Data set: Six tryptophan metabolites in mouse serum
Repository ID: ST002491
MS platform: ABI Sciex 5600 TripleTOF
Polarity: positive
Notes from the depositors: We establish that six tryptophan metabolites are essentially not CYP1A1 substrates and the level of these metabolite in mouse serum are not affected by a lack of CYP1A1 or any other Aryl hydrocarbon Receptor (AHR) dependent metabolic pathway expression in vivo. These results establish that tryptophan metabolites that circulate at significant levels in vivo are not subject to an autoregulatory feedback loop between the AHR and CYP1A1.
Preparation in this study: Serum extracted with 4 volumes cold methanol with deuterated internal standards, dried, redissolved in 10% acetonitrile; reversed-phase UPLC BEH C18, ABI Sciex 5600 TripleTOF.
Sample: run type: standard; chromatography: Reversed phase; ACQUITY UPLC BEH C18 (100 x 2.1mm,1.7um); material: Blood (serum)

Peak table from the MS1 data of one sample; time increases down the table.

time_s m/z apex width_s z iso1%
259 185.1147 1.2e2 34 - -
259 293.8542 8.1e1 44 - -
259 141.0694 7.4e1 67 - -
259 183.0742 5.7e1 13 - -
259 288.9188 4.1e1 26 - -
259 83.0587 2.8e1 31 - -
259 115.9384 2.8e1 18 - -
259 60.0802 2.4e1 26 - -
262 245.8943 7.0e1 13 - -
262 245.0977 4.6e1 13 - -
262 187.0707 4.3e1 28 - -
262 140.9607 3.7e1 16 - -
262 139.0740 3.7e1 34 - -
262 137.0593 3.3e1 23 - -
264 55.0116 1.0e2 18 - -
264 207.0619 9.2e1 31 - -
264 207.1018 6.8e1 34 - -
264 169.0846 6.7e1 36 - -
264 372.1342 6.4e1 28 - -
264 295.8535 6.3e1 39 - -
264 275.8533 5.5e1 16 - -
264 167.0711 5.2e1 16 - -
264 159.1131 5.1e1 73 - -
264 211.0943 5.1e1 36 - -
264 101.9629 4.4e1 36 - -
264 223.9876 4.4e1 16 - -
264 174.9535 4.1e1 18 - -
264 90.4886 3.3e1 21 - -
264 155.0022 3.0e1 21 - -
267 336.1280 1.6e2 10 - -
267 225.1098 1.5e2 10 - -
267 332.0968 1.2e2 93 - -
267 356.2811 1.1e2 18 - -
267 110.9596 1.1e2 18 - -
267 359.2023 7.6e1 18 - -
267 138.9719 7.6e1 23 - -
267 134.0780 7.6e1 21 - -
267 285.8837 7.5e1 16 - -
267 117.9583 7.0e1 18 - -
267 235.1692 6.8e1 36 - -
267 150.1265 5.9e1 26 - -
267 218.9270 5.4e1 28 - -
267 135.9453 2.8e1 23 - -
267 279.8607 2.7e1 16 - -
269 305.1576 1.1e3 8 - -
269 327.0805 5.2e1 26 - -
269 273.1694 4.7e1 23 - -
269 135.9256 3.0e1 36 - -
272 179.1068 6.4e1 18 - -
272 157.9649 6.2e1 18 - -
272 331.8130 4.7e1 41 - -
272 155.1081 4.6e1 23 - -
272 125.0948 4.2e1 49 - -
275 301.1407 1.4e2 18 - -
275 393.2957 1.4e2 47 - -
275 125.9848 1.1e2 16 - -
275 77.9986 8.6e1 39 - -
275 236.1703 7.5e1 21 - -
275 187.9240 6.7e1 26 - -
275 88.0750 6.1e1 28 - -
275 73.9440 5.2e1 44 - -
275 70.9912 4.1e1 52 - -
277 348.8905 9.2e1 28 - -
277 123.0539 4.0e1 18 - -
280 253.1790 6.1e1 88 - -
280 313.9062 5.1e1 34 - -
282 130.1587 3.0e2 8 - -
282 62.8654 8.3e1 47 - -
282 536.1647 7.6e1 34 - -
282 371.1054 6.6e1 16 - -
282 280.0960 6.1e1 23 - -
282 153.1262 5.6e1 26 - -
282 129.9551 5.0e1 26 - -
285 122.9634 4.5e2 399 - -
285 185.0789 1.8e2 10 - -
285 314.1433 1.5e2 16 - -
285 436.3420 1.3e2 26 - -
285 327.0760 1.1e2 16 - -
285 310.1143 1.1e2 52 - -
285 61.0068 8.6e1 16 - -
285 77.3427 6.3e1 18 - -
285 205.0862 5.7e1 28 - -
285 91.0537 4.9e1 49 - -
285 75.0431 3.1e1 41 - -
288 193.0828 4.5e1 18 - -
290 243.8856 6.0e1 10 - -
290 249.1115 5.6e1 21 - -
290 188.9388 3.8e1 31 - -
290 80.0496 3.5e1 49 - -
290 183.0998 3.2e1 21 - -
293 384.3109 3.2e2 34 1 26
293 358.2014 2.5e2 98 - -
293 182.9618 1.9e2 31 - -
293 223.0952 1.9e2 23 - -
293 245.0787 1.7e2 13 - -
293 211.0962 1.0e2 31 - -
293 261.1271 1.0e2 21 - -
293 193.1201 9.3e1 39 - -
293 87.9237 8.1e1 28 - -
293 139.9864 6.8e1 36 - -
